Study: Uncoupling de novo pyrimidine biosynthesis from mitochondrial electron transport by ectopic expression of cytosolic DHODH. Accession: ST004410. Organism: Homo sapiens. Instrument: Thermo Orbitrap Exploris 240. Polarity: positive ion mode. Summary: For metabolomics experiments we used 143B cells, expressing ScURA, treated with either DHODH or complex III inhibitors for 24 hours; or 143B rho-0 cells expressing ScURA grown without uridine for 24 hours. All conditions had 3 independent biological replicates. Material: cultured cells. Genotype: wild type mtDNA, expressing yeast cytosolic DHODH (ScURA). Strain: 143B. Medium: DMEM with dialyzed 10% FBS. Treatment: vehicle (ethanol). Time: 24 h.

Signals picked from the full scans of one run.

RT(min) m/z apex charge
1.35 272.222 1.7e5 -
1.35 289.274 1.6e5 -
1.35 341.154 1.4e5 -
1.35 342.191 1.1e5 -
1.37 314.269 4.8e5 -
1.37 480.309 4.6e5 -
1.37 343.133 3.6e5 -
1.37 213.149 3.2e5 -
1.37 199.169 2.3e5 -
1.37 490.244 2.1e5 -
1.37 298.201 2.1e5 -
1.37 205.143 1.9e5 -
1.37 193.159 1.8e5 -
1.37 236.113 1.8e5 -
1.37 225.185 1.7e5 -
1.37 218.121 1.6e5 -
1.37 191.179 1.6e5 -
1.37 228.232 1.5e5 -
1.37 317.288 1.5e5 -
1.37 342.264 1.5e5 -
1.37 235.154 1.5e5 -
1.37 209.096 1.4e5 -
1.37 101.052 1.4e5 -
1.37 346.259 1.2e5 -
1.38 227.200 4.5e5 -
1.38 386.254 3.2e5 -
1.38 310.238 3.0e5 -
1.38 253.180 2.7e5 -
1.38 258.170 2.5e5 -
1.38 241.180 2.5e5 -
1.38 404.189 2.3e5 -
1.38 241.143 2.2e5 -
1.38 197.154 2.0e5 -
1.38 316.178 1.8e5 -
1.38 379.248 1.6e5 -
1.38 427.390 1.4e5 -
1.38 226.152 1.3e5 -
1.38 493.377 1.2e5 -
1.38 374.217 1.2e5 -
1.40 239.128 1.0e6 -
1.40 352.133 1.0e6 1
1.40 228.196 9.8e5 1
1.40 278.248 6.2e5 1
1.40 191.164 6.1e5 -
1.40 195.138 5.7e5 -
1.40 312.253 5.3e5 -
1.40 282.279 4.5e5 -
1.40 204.105 4.3e5 -
1.40 177.074 4.1e5 -
1.40 258.206 3.5e5 -
1.40 239.164 3.2e5 -
1.40 292.227 3.1e5 -
1.40 211.169 3.1e5 -
1.40 114.037 3.0e5 -
1.40 193.122 2.6e5 -
1.40 121.065 2.6e5 -
1.40 251.201 2.6e5 -
1.40 546.355 2.5e5 -
1.40 203.107 2.3e5 -
1.40 476.307 2.2e5 -
1.40 256.191 2.2e5 -
1.40 446.275 2.1e5 -
1.40 233.190 2.0e5 -
1.40 214.180 1.8e5 -
1.40 185.154 1.7e5 -
1.40 87.044 1.7e5 -
1.40 285.170 1.6e5 -
1.40 243.159 1.6e5 -
1.40 550.387 1.6e5 -
1.40 413.177 1.2e5 -
1.42 294.243 9.1e5 1
1.42 438.169 7.5e5 1
1.42 316.285 5.1e5 -
1.42 544.339 4.3e5 1
1.42 200.164 3.6e5 -
1.42 224.186 3.2e5 -
1.42 494.324 3.1e5 -
1.42 373.062 2.9e5 -
1.42 399.358 2.8e5 -
1.42 237.149 2.8e5 -
1.42 288.253 2.7e5 -
1.42 330.264 2.7e5 -
1.42 223.169 2.5e5 -
1.42 131.107 2.2e5 -
1.42 105.034 2.0e5 -
1.42 219.174 1.8e5 -
1.42 246.170 1.8e5 -
1.42 328.248 1.7e5 -
1.42 254.175 1.7e5 -
1.42 372.238 1.5e5 -
1.42 326.233 1.5e5 -
1.42 326.196 1.4e5 -
1.42 269.138 1.3e5 -
1.42 205.122 1.2e5 -
1.43 434.339 9.8e5 -
1.43 249.185 9.2e5 1
1.43 225.148 8.7e5 -
1.43 315.174 7.2e5 -
1.43 267.195 6.1e5 1
1.43 482.360 5.7e5 1
1.43 211.133 4.1e5 -
1.43 207.138 3.0e5 -
1.43 229.143 2.9e5 -
1.43 240.196 2.7e5 -
1.43 234.149 2.3e5 -
1.43 191.143 2.2e5 -
1.43 419.241 2.1e5 -
1.43 191.128 2.0e5 -
1.43 438.298 2.0e5 -
1.43 181.159 2.0e5 -
1.43 253.143 2.0e5 -
1.43 267.159 1.8e5 -
1.43 313.159 1.8e5 -
1.43 380.164 1.8e5 -
1.43 491.361 1.8e5 -
1.43 332.280 1.7e5 -
1.43 221.154 1.7e5 -
1.43 251.164 1.7e5 -
1.43 327.078 1.5e5 -
1.43 245.175 1.4e5 -
1.43 274.165 1.3e5 -
1.43 151.112 1.3e5 -
1.45 285.133 1.1e6 1
1.45 358.223 1.0e6 1
1.45 172.170 8.0e5 -
1.45 227.164 6.4e5 -
1.45 228.159 6.2e5 -
1.45 171.102 4.5e5 -
1.45 198.185 4.4e5 -
1.45 186.149 4.3e5 -
1.45 181.122 4.0e5 -
1.45 169.122 3.3e5 -
1.45 309.127 3.3e5 -
1.45 217.107 3.3e5 -
1.45 101.060 3.1e5 -
1.45 408.324 3.1e5 -
1.45 411.358 2.7e5 -
1.45 73.065 2.5e5 -
1.45 161.096 2.5e5 -
1.45 235.169 2.4e5 -
1.45 414.249 2.3e5 -
1.45 237.185 2.3e5 -
1.45 180.175 2.2e5 -
1.45 468.309 2.2e5 -
1.45 213.112 2.1e5 -
1.45 223.133 2.1e5 -
1.45 242.175 2.0e5 -
1.45 177.127 2.0e5 -
1.45 225.112 2.0e5 -
1.45 308.222 1.9e5 -
1.45 266.172 1.9e5 -
1.45 279.170 1.8e5 -
1.45 195.102 1.8e5 -
1.45 218.154 1.7e5 -
1.45 186.185 1.6e5 -
1.45 209.117 1.6e5 -
1.45 238.143 1.6e5 -
1.45 178.159 1.5e5 -
1.45 260.186 1.5e5 -
1.45 193.134 1.4e5 -
1.45 288.290 1.4e5 -
1.45 325.159 1.3e5 -
1.45 272.149 1.1e5 -
1.45 219.138 1.0e5 -
1.45 308.280 1.0e5 -
1.45 241.216 9.6e4 -
1.46 245.186 5.4e5 -
1.46 197.117 3.1e5 -
1.46 227.128 2.9e5 -
1.46 432.280 2.7e5 -
1.46 107.070 2.5e5 -
1.46 183.138 2.4e5 -
1.46 123.117 2.3e5 -
1.46 245.201 2.2e5 -
1.46 258.279 2.1e5 -
1.46 123.080 2.0e5 -
1.46 268.191 1.6e5 -
1.46 223.096 1.3e5 -
1.46 236.165 1.3e5 -
1.46 258.134 1.2e5 -
1.46 192.175 1.0e5 -
1.48 371.327 8.2e5 1
1.48 179.128 6.1e5 -
1.48 388.254 3.5e5 -
1.48 190.090 2.5e5 -
1.48 107.086 2.1e5 -
1.48 290.269 2.0e5 -
1.48 95.086 1.6e5 -
1.48 290.160 1.5e5 -
1.48 115.075 1.4e5 -
1.48 216.196 1.4e5 -
1.48 137.096 1.4e5 -
1.48 196.154 1.3e5 -
1.48 264.159 1.2e5 -
1.49 272.258 5.1e5 -
1.49 184.170 4.5e5 -
1.49 240.159 3.3e5 -
1.49 253.155 2.8e5 -
1.49 97.065 2.3e5 -
1.49 257.222 2.2e5 -
